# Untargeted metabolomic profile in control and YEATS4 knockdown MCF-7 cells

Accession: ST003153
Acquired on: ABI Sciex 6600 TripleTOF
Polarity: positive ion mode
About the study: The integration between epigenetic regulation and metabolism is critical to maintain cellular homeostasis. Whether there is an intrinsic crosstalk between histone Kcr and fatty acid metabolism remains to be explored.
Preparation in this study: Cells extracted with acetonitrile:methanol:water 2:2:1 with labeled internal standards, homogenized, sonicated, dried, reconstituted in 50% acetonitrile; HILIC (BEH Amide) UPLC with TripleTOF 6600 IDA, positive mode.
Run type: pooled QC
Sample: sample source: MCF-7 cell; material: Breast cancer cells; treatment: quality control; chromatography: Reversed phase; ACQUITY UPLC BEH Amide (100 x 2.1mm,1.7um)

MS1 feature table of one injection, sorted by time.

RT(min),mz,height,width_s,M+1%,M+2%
4.68,470.094,3.0e3,3,-,-
4.68,246.037,2.1e3,3,-,-
4.68,555.274,2.1e3,4,-,-
4.68,534.092,2.1e3,3,-,-
4.68,645.310,2.0e3,4,39,-
4.68,383.203,1.8e3,3,-,-
4.69,367.096,7.6e3,3,-,-
4.69,106.052,3.9e3,3,-,-
4.69,186.014,3.3e3,3,-,-
4.69,141.044,1.8e3,8,-,-
4.70,166.091,1.2e4,8,-,-
4.70,245.158,7.6e3,3,-,-
4.70,180.107,6.1e3,4,-,-
4.72,287.138,4.7e3,6,-,-
4.72,190.075,2.9e3,4,-,-
4.72,357.227,2.3e3,5,-,-
4.72,351.136,2.2e3,6,-,-
4.73,230.079,8.1e3,6,-,-
4.73,214.961,2.7e3,8,-,-
4.73,248.034,2.1e3,4,-,-
4.73,180.984,1.8e3,8,-,-
4.74,256.974,1.4e4,6,8,-
4.74,124.028,9.8e3,10,-,-
4.74,220.035,3.9e3,7,-,-
4.74,211.083,2.7e3,9,-,-
4.74,272.022,2.2e3,6,-,-
4.74,414.969,1.7e3,5,-,-
4.75,444.287,7.5e3,3,-,-
4.75,226.113,6.0e3,3,-,-
4.75,167.036,5.6e3,4,-,-
4.75,302.104,5.1e3,3,-,-
4.75,238.045,4.7e3,8,-,-
4.75,314.033,4.6e3,8,-,-
4.75,279.169,4.1e3,12,-,-
4.75,495.241,3.0e3,3,-,-
4.76,203.511,1.2e4,4,-,-
4.76,307.234,4.8e3,3,-,-
4.76,371.329,2.9e3,130,34,-
4.76,396.041,1.7e3,4,-,-
4.76,369.096,1.6e3,10,-,-
4.77,219.149,2.4e3,5,-,-
4.77,321.123,2.1e3,8,-,-
4.78,303.178,3.1e3,4,-,-
4.78,60.082,2.5e3,4,-,-
4.78,291.133,1.8e3,4,-,-
4.79,170.069,1.3e4,8,14,-
4.79,141.070,1.2e4,4,-,-
4.79,243.179,1.2e4,4,-,-
4.79,354.252,3.1e3,11,20,-
4.79,261.063,1.8e3,5,-,-
4.79,102.935,1.8e3,12,-,-
4.79,172.948,1.6e3,7,-,-
4.80,131.085,9.1e3,3,-,-
4.80,130.089,5.6e3,2,-,-
4.80,347.205,4.1e3,6,-,-
4.80,215.147,3.8e3,3,-,-
4.80,231.107,2.8e3,4,-,-
4.80,254.170,2.2e3,2,-,-
4.80,286.186,1.6e3,4,-,-
4.82,373.221,6.6e3,5,30,-
4.82,160.112,5.8e3,3,-,-
4.82,122.075,4.0e3,9,-,-
4.83,285.123,3.0e3,5,-,-
4.83,312.019,2.0e3,6,-,-
4.84,271.106,1.1e4,6,-,-
4.84,326.626,7.3e3,4,34,-
4.84,422.108,6.1e3,3,16,-
4.84,198.068,6.1e3,5,-,-
4.84,450.174,4.9e3,5,-,-
4.84,335.104,4.9e3,5,-,-
4.84,287.102,4.6e3,3,16,-
4.84,291.073,4.5e3,5,23,-
4.84,138.056,3.5e3,4,-,-
4.84,313.134,2.8e3,3,-,-
4.84,634.391,2.6e3,4,43,-
4.84,418.148,2.3e3,5,-,-
4.84,367.062,2.2e3,5,-,-
4.84,302.098,1.8e3,3,-,-
4.84,199.070,1.8e3,5,-,-
4.84,98.063,1.8e3,6,-,-
4.84,434.193,1.6e3,3,41,-
4.84,263.083,1.6e3,5,-,-
4.85,406.142,1.1e4,4,23,-
4.85,261.102,6.1e3,3,-,-
4.85,499.226,6.0e3,3,28,-
4.85,537.176,5.7e3,3,-,-
4.85,192.583,5.3e3,3,20,-
4.85,329.114,5.2e3,4,22,-
4.85,253.113,4.4e3,4,-,-
4.85,386.173,4.1e3,5,-,-
4.85,390.164,4.0e3,5,34,-
4.85,559.160,3.6e3,3,-,-
4.85,115.725,3.3e3,7,-,-
4.85,154.022,3.1e3,4,-,-
4.85,318.636,2.7e3,3,-,-
4.85,236.030,2.7e3,6,-,-
4.85,521.199,2.6e3,4,-,-
4.85,195.050,2.5e3,5,15,-
4.85,395.144,2.3e3,3,59,-
4.85,636.265,2.3e3,3,42,38
